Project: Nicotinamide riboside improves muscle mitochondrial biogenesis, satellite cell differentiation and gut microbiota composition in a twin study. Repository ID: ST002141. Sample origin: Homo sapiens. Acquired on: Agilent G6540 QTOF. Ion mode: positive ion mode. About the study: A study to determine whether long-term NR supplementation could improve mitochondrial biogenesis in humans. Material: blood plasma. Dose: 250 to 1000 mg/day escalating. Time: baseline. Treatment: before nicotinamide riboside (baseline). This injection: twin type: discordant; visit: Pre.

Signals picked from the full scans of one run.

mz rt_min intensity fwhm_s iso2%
820.606 0.93 6.1e2 5 -
197.129 0.93 4.9e2 11 -
781.619 0.94 2.1e3 6 -
192.138 0.94 2.0e3 19 -
358.260 0.94 1.9e3 6 -
466.246 0.94 1.1e3 4 -
145.097 0.94 1.1e3 2 -
229.143 0.94 8.6e2 4 -
316.318 0.94 7.2e2 5 -
257.223 0.94 6.9e2 8 -
825.677 0.94 5.5e2 5 -
279.161 0.94 3.8e2 7 -
172.133 0.95 2.2e3 4 -
923.013 0.95 1.8e3 19 -
779.605 0.95 1.6e3 6 -
156.113 0.95 6.7e2 13 -
123.055 0.95 6.4e2 8 -
710.208 0.95 6.2e2 13 -
59.060 0.95 6.1e2 7 -
677.558 0.96 2.2e3 6 -
285.298 0.96 9.3e2 18 -
496.173 0.96 5.9e2 4 -
741.592 0.96 5.2e2 4 -
185.088 0.96 5.1e2 4 -
123.092 0.96 4.7e2 3 -
745.616 0.97 1.5e3 4 26
226.181 0.97 1.4e3 19 -
145.985 0.97 9.1e2 7 -
391.342 0.97 7.3e2 18 -
490.227 0.97 7.2e2 4 -
172.098 0.97 6.9e2 14 -
347.314 0.97 4.1e2 16 -
802.681 0.97 4.0e2 4 -
244.191 0.98 2.0e3 15 -
751.571 0.98 1.7e3 4 -
239.148 0.98 8.5e2 16 -
769.583 0.98 7.9e2 4 -
290.286 0.98 6.1e2 8 -
243.206 0.98 6.1e2 9 -
322.288 0.98 5.4e2 11 -
230.175 0.98 5.3e2 4 -
170.126 0.98 5.0e2 6 -
309.297 0.98 4.8e2 20 -
137.070 0.98 4.5e2 4 -
266.104 0.98 4.3e2 6 -
483.408 0.99 1.7e3 42 -
743.602 0.99 1.6e3 5 -
391.286 0.99 9.3e2 18 -
289.291 0.99 5.7e2 9 -
210.162 0.99 4.7e2 6 -
528.438 0.99 4.4e2 10 -
410.290 1.00 1.7e3 4 -
753.589 1.00 1.2e3 5 -
229.198 1.00 7.1e2 15 -
351.329 1.00 6.4e2 4 -
338.144 1.00 5.9e2 4 -
171.149 1.00 5.5e2 13 -
713.559 1.00 5.4e2 5 -
361.139 1.00 5.3e2 9 -
260.097 1.00 4.6e2 2 -
198.158 1.00 4.4e2 6 -
556.442 1.01 1.6e3 45 -
105.954 1.01 1.4e3 14 -
828.436 1.01 7.5e2 7 55
325.201 1.01 6.2e2 12 -
743.536 1.01 5.6e2 5 -
214.181 1.01 5.3e2 10 -
256.175 1.01 4.5e2 10 -
794.465 1.01 4.3e2 5 -
723.540 1.02 2.1e3 7 -
813.620 1.02 8.2e2 2 -
173.165 1.02 5.7e2 2 -
790.451 1.02 5.3e2 6 -
741.530 1.03 2.2e3 6 -
111.091 1.03 7.2e2 7 -
1461.138 1.03 6.9e2 4 65
1432.156 1.03 6.8e2 4 73
316.322 1.03 6.6e2 9 -
1430.142 1.03 5.9e2 2 -
384.274 1.04 2.2e3 4 -
274.201 1.04 2.0e3 4 -
699.543 1.04 1.5e3 7 -
792.459 1.04 8.8e2 5 -
1402.112 1.04 7.0e2 4 -
1392.126 1.04 4.5e2 4 -
739.516 1.05 1.1e3 6 -
227.128 1.05 8.8e2 5 -
64.016 1.05 8.0e2 2 -
322.284 1.05 6.6e2 14 -
394.207 1.05 5.9e2 3 -
421.358 1.05 5.6e2 2 -
767.543 1.05 5.0e2 4 -
374.288 1.05 4.3e2 4 -
219.989 1.05 4.2e2 2 -
1378.107 1.06 1.1e3 4 37
779.536 1.06 1.0e3 3 -
125.000 1.06 9.6e2 9 -
398.373 1.06 9.2e2 4 -
707.492 1.06 8.4e2 15 -
707.583 1.06 7.9e2 2 -
753.519 1.06 6.1e2 4 -
803.655 1.06 4.4e2 8 -
418.208 1.07 1.9e3 4 -
132.101 1.07 1.7e3 15 -
193.097 1.07 1.7e3 2 -
1376.094 1.07 8.2e2 4 -
708.495 1.07 6.6e2 23 -
131.163 1.07 5.4e2 13 -
356.191 1.07 5.0e2 10 -
280.239 1.07 4.4e2 6 -
245.192 1.07 4.2e2 3 -
713.499 1.08 8.4e2 6 -
700.547 1.08 7.9e2 7 -
342.269 1.08 4.5e2 3 -
711.541 1.08 4.4e2 9 -
248.169 1.09 1.7e3 2 -
697.526 1.09 1.3e3 6 -
131.064 1.09 1.2e3 2 -
382.259 1.09 1.0e3 4 -
363.311 1.09 7.8e2 22 -
408.330 1.09 5.4e2 6 -
836.620 1.09 4.4e2 6 -
360.229 1.09 4.2e2 4 -
829.680 1.09 4.1e2 10 -
540.447 1.10 1.8e3 45 -
414.300 1.10 1.5e3 5 -
227.173 1.10 9.9e2 7 -
370.249 1.10 9.2e2 3 -
142.097 1.10 7.7e2 3 -
199.129 1.10 7.6e2 21 -
298.200 1.10 6.7e2 4 -
300.202 1.10 6.3e2 4 -
242.224 1.10 6.3e2 7 -
422.347 1.10 4.9e2 11 -
128.107 1.10 4.0e2 5 -
428.385 1.10 3.8e2 5 -
377.186 1.11 6.4e2 5 -
168.123 1.11 6.1e2 16 -
695.507 1.11 4.6e2 2 -
281.220 1.11 4.0e2 4 -
586.273 1.11 4.0e2 10 -
330.228 1.12 1.5e3 4 -
659.513 1.12 9.5e2 6 -
213.196 1.12 6.1e2 9 -
381.343 1.12 5.6e2 7 -
226.183 1.12 5.5e2 5 -
672.524 1.12 5.1e2 15 -
426.363 1.12 4.0e2 7 -
364.341 1.13 2.1e3 15 -
151.096 1.13 2.1e3 17 -
645.497 1.13 1.5e3 6 -
450.322 1.13 1.4e3 4 -
185.091 1.13 8.1e2 2 -
193.142 1.13 7.1e2 9 -
200.165 1.13 5.8e2 9 -
472.303 1.13 3.9e2 2 -
284.186 1.14 2.1e3 6 -
164.104 1.14 1.4e3 2 -
282.279 1.14 1.1e3 10 -
378.326 1.14 7.1e2 12 -
210.160 1.14 5.4e2 6 -
364.143 1.14 4.9e2 10 -
224.132 1.14 3.8e2 6 -
234.222 1.15 7.3e2 26 -
123.097 1.15 5.7e2 12 -
626.302 1.16 9.9e2 2 -
297.253 1.16 9.7e2 3 -
364.307 1.16 8.5e2 4 -
322.287 1.16 6.9e2 16 -
515.412 1.16 6.8e2 13 -
174.148 1.16 6.4e2 5 -
122.081 1.16 5.7e2 8 -
633.497 1.16 4.6e2 4 -
244.265 1.16 4.2e2 4 -
572.369 1.17 1.3e3 4 -
74.096 1.17 1.0e3 2 -
301.120 1.17 7.8e2 6 -
257.221 1.17 6.5e2 10 -
195.186 1.17 6.1e2 12 -
346.132 1.17 5.5e2 4 -
372.273 1.17 5.4e2 18 -
328.212 1.17 5.2e2 5 -
206.191 1.17 4.7e2 13 -
325.201 1.17 4.6e2 15 -
172.169 1.17 4.3e2 8 -
550.386 1.18 2.1e3 4 -
619.483 1.18 1.7e3 4 -
105.954 1.18 1.7e3 11 -
226.179 1.18 7.2e2 7 -
243.136 1.18 6.9e2 6 -
145.985 1.18 6.8e2 16 -
608.464 1.18 5.0e2 5 -
746.568 1.18 4.8e2 9 -
346.260 1.19 1.3e3 4 -
538.387 1.19 8.8e2 4 -
356.246 1.19 7.7e2 2 -
100.113 1.19 7.5e2 4 -
116.107 1.19 6.4e2 5 -
391.345 1.19 6.1e2 4 -
440.383 1.19 4.9e2 5 -
